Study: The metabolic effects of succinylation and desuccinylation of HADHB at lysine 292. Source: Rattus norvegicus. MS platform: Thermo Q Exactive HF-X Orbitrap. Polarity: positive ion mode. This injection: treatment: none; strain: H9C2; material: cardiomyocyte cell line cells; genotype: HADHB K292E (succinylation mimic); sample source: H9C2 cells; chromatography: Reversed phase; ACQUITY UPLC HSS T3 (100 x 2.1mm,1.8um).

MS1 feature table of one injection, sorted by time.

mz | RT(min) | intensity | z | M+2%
95.0444 | 5.90 | 1.8e6 | - | -
467.3312 | 5.90 | 1.7e6 | - | -
292.1026 | 5.90 | 9.9e5 | - | -
207.1744 | 5.90 | 8.9e5 | - | -
165.1276 | 5.90 | 8.9e5 | - | -
347.2993 | 5.91 | 5.7e6 | 1 | -
735.5769 | 5.91 | 2.9e6 | - | -
91.5052 | 5.91 | 2.2e6 | - | -
966.6099 | 5.91 | 1.5e6 | - | -
768.5561 | 5.91 | 1.3e6 | - | -
81.0534 | 5.91 | 8.5e5 | - | -
273.0909 | 5.92 | 1.0e7 | 1 | -
219.1745 | 5.92 | 6.4e6 | 1 | -
526.3175 | 5.92 | 4.3e6 | 1 | -
287.0855 | 5.92 | 3.4e6 | - | -
251.1647 | 5.92 | 1.3e6 | - | -
525.3041 | 5.92 | 1.3e6 | - | -
583.3250 | 5.92 | 9.2e5 | - | -
255.1599 | 5.93 | 8.1e6 | - | -
237.1846 | 5.93 | 4.7e6 | - | -
307.2469 | 5.93 | 3.6e6 | - | -
329.2297 | 5.93 | 3.1e6 | - | -
522.2287 | 5.93 | 2.8e6 | - | -
808.5847 | 5.93 | 2.6e6 | - | -
275.1639 | 5.93 | 2.2e6 | - | -
272.1848 | 5.93 | 2.2e6 | - | -
729.5858 | 5.93 | 2.0e6 | - | -
701.5632 | 5.93 | 1.8e6 | - | -
161.1323 | 5.93 | 1.7e6 | - | -
772.5860 | 5.93 | 1.0e6 | - | -
438.2989 | 5.93 | 1.0e6 | - | -
731.5456 | 5.93 | 9.5e5 | - | -
121.0285 | 5.93 | 8.2e5 | - | -
155.1431 | 5.95 | 8.9e6 | 1 | -
97.0654 | 5.95 | 6.4e6 | - | -
109.0652 | 5.95 | 5.5e6 | - | -
256.2639 | 5.95 | 5.2e6 | - | -
274.2244 | 5.95 | 4.9e6 | - | -
371.2396 | 5.95 | 3.4e6 | - | -
722.5074 | 5.95 | 1.7e6 | - | -
277.1779 | 5.95 | 1.4e6 | - | -
351.2736 | 5.96 | 4.0e6 | - | -
201.1638 | 5.96 | 2.1e6 | - | -
332.3154 | 5.96 | 1.7e6 | - | -
789.6105 | 5.97 | 9.1e6 | - | -
847.6071 | 5.97 | 8.3e6 | 1 | -
177.0911 | 5.97 | 6.6e6 | - | -
89.8197 | 5.97 | 6.2e6 | - | -
413.3207 | 5.97 | 5.6e6 | - | -
410.3110 | 5.97 | 5.6e6 | - | -
233.1541 | 5.97 | 4.6e6 | - | -
217.1887 | 5.97 | 4.2e6 | - | -
340.2724 | 5.97 | 4.1e6 | - | -
247.1685 | 5.97 | 4.1e6 | - | -
91.9580 | 5.97 | 3.9e6 | - | -
313.2153 | 5.97 | 3.7e6 | - | -
231.2042 | 5.97 | 3.7e6 | - | -
225.1486 | 5.97 | 3.4e6 | - | -
841.6520 | 5.97 | 3.3e6 | - | -
273.1850 | 5.97 | 3.0e6 | - | -
216.1823 | 5.97 | 3.0e6 | - | -
203.1735 | 5.97 | 2.8e6 | - | -
414.3250 | 5.97 | 2.6e6 | - | -
219.1866 | 5.97 | 2.6e6 | - | -
881.5484 | 5.97 | 2.6e6 | - | -
267.6654 | 5.97 | 2.5e6 | - | -
206.4138 | 5.97 | 2.4e6 | - | -
243.2050 | 5.97 | 2.4e6 | - | -
412.3258 | 5.97 | 2.4e6 | - | -
133.1015 | 5.97 | 2.2e6 | - | -
84.0581 | 5.97 | 2.2e6 | - | -
246.6500 | 5.97 | 2.2e6 | - | -
90.0711 | 5.97 | 2.0e6 | - | -
94.5737 | 5.97 | 1.9e6 | - | -
193.1228 | 5.97 | 1.6e6 | - | -
202.9696 | 5.97 | 1.3e6 | - | -
119.0717 | 5.97 | 1.3e6 | - | -
217.1057 | 5.97 | 1.1e6 | - | -
91.8464 | 5.98 | 9.3e6 | - | -
245.1534 | 5.98 | 6.0e6 | - | -
91.7386 | 5.98 | 5.9e6 | - | -
94.3224 | 5.98 | 5.9e6 | - | -
91.8502 | 5.98 | 4.7e6 | - | -
205.0863 | 5.98 | 4.4e6 | - | -
89.8233 | 5.98 | 4.3e6 | - | -
94.3263 | 5.98 | 4.1e6 | - | -
429.3416 | 5.98 | 3.9e6 | - | -
323.2667 | 5.98 | 3.8e6 | - | -
347.1469 | 5.98 | 3.7e6 | - | -
261.1848 | 5.98 | 3.7e6 | - | -
206.4016 | 5.98 | 3.7e6 | - | -
357.2754 | 5.98 | 3.6e6 | - | -
821.6110 | 5.98 | 3.4e6 | - | -
247.1331 | 5.98 | 3.2e6 | - | -
486.3738 | 5.98 | 3.0e6 | - | -
246.1582 | 5.98 | 3.0e6 | - | -
93.6267 | 5.98 | 2.9e6 | - | -
206.6534 | 5.98 | 2.9e6 | - | -
436.3060 | 5.98 | 2.8e6 | - | -
432.7956 | 5.98 | 2.5e6 | - | -
163.1416 | 5.98 | 2.5e6 | - | -
159.1169 | 5.98 | 2.4e6 | - | -
259.1687 | 5.98 | 2.4e6 | - | -
451.2748 | 5.98 | 2.2e6 | - | -
923.6117 | 5.98 | 2.1e6 | 1 | -
93.7385 | 5.98 | 2.1e6 | - | -
432.2957 | 5.98 | 2.0e6 | - | -
245.2195 | 5.98 | 2.0e6 | - | -
90.0743 | 5.98 | 2.0e6 | - | -
373.2744 | 5.98 | 2.0e6 | - | -
89.5686 | 5.98 | 2.0e6 | - | -
94.5769 | 5.98 | 1.9e6 | - | -
107.5841 | 5.98 | 1.9e6 | - | -
259.2361 | 5.98 | 1.9e6 | - | -
107.5883 | 5.98 | 1.8e6 | - | -
472.3578 | 5.98 | 1.8e6 | - | -
89.5715 | 5.98 | 1.7e6 | - | -
508.2626 | 5.98 | 1.7e6 | - | -
93.6301 | 5.98 | 1.7e6 | - | -
128.0621 | 5.98 | 1.4e6 | - | -
117.0701 | 5.98 | 1.3e6 | - | -
129.0700 | 5.98 | 1.2e6 | - | -
239.1635 | 5.98 | 1.1e6 | - | -
102.0664 | 5.98 | 1.1e6 | - | -
110.1047 | 5.98 | 1.0e6 | - | -
511.2969 | 6.00 | 8.1e6 | 1 | -
429.1889 | 6.00 | 5.5e6 | 1 | -
551.2911 | 6.00 | 4.4e6 | 1 | -
267.1626 | 6.00 | 4.0e6 | - | -
510.2661 | 6.00 | 3.3e6 | - | -
473.3537 | 6.00 | 2.6e6 | - | -
207.1382 | 6.00 | 2.0e6 | - | -
508.2687 | 6.00 | 1.6e6 | - | -
400.1965 | 6.01 | 5.2e6 | - | -
249.1486 | 6.01 | 3.6e6 | - | -
224.0203 | 6.01 | 2.6e6 | - | -
304.2854 | 6.01 | 2.5e6 | - | -
275.1852 | 6.01 | 2.4e6 | - | -
405.1529 | 6.01 | 1.9e6 | - | -
90.5264 | 6.01 | 1.9e6 | - | -
308.2789 | 6.01 | 1.8e6 | - | -
228.2326 | 6.01 | 1.0e6 | - | -
217.1593 | 6.02 | 3.7e6 | - | -
177.1270 | 6.02 | 2.8e6 | - | -
297.1678 | 6.02 | 1.6e6 | - | -
113.0350 | 6.02 | 1.5e6 | - | -
136.1121 | 6.02 | 1.1e6 | - | -
89.0795 | 6.02 | 8.3e5 | - | -
233.1177 | 6.03 | 6.4e6 | - | -
379.0266 | 6.03 | 3.0e6 | - | -
168.1387 | 6.03 | 2.4e6 | - | -
325.1687 | 6.03 | 1.8e6 | - | -
180.1593 | 6.03 | 1.5e6 | - | -
179.1432 | 6.03 | 8.7e5 | - | -
209.1533 | 6.05 | 2.3e6 | - | -
223.1698 | 6.05 | 1.8e6 | - | -
132.0353 | 6.05 | 1.7e6 | - | -
610.1865 | 6.05 | 1.4e6 | - | -
283.1899 | 6.05 | 1.3e6 | - | -
108.0448 | 6.05 | 1.3e6 | - | -
536.1648 | 6.05 | 1.2e6 | - | -
136.9403 | 6.05 | 1.2e6 | - | -
284.0980 | 6.05 | 1.1e6 | - | -
219.1380 | 6.05 | 8.6e5 | - | -
237.1487 | 6.06 | 1.9e6 | - | -
140.0685 | 6.06 | 1.2e6 | - | -
141.9835 | 6.06 | 1.2e6 | - | -
260.1680 | 6.06 | 1.2e6 | - | -
198.0173 | 6.06 | 9.7e5 | - | -
81.0453 | 6.06 | 9.0e5 | - | -
149.1325 | 6.06 | 8.8e5 | - | -
89.0238 | 6.06 | 8.4e5 | - | -
110.5220 | 6.07 | 2.0e6 | - | -
298.2733 | 6.08 | 5.2e6 | 1 | -
280.2636 | 6.08 | 5.1e6 | 1 | -
322.2582 | 6.08 | 4.6e6 | - | -
120.0256 | 6.08 | 1.5e6 | - | -
327.2144 | 6.10 | 3.2e6 | - | -
369.3517 | 6.10 | 2.7e6 | - | -
305.2319 | 6.10 | 2.0e6 | - | -
211.1696 | 6.10 | 1.7e6 | - | -
196.1337 | 6.10 | 1.2e6 | - | -
447.2001 | 6.11 | 3.9e6 | 1 | -
371.2412 | 6.11 | 2.0e6 | - | -
213.1964 | 6.11 | 1.8e6 | - | -
258.2064 | 6.11 | 1.4e6 | - | -
83.0667 | 6.11 | 1.4e6 | - | -
151.0967 | 6.11 | 1.2e6 | - | -
128.0708 | 6.11 | 1.1e6 | - | -
366.2861 | 6.12 | 8.1e6 | 1 | -
265.1790 | 6.12 | 1.5e6 | - | -
410.3105 | 6.13 | 3.6e6 | - | -
344.2623 | 6.13 | 2.4e6 | - | -
242.2114 | 6.13 | 1.6e6 | - | -
274.0920 | 6.13 | 1.5e6 | - | -
349.2598 | 6.13 | 1.5e6 | - | -
454.2924 | 6.13 | 1.0e6 | - | -
299.3053 | 6.13 | 9.7e5 | - | -
226.1798 | 6.13 | 9.1e5 | - | -
112.0508 | 6.13 | 8.9e5 | - | -
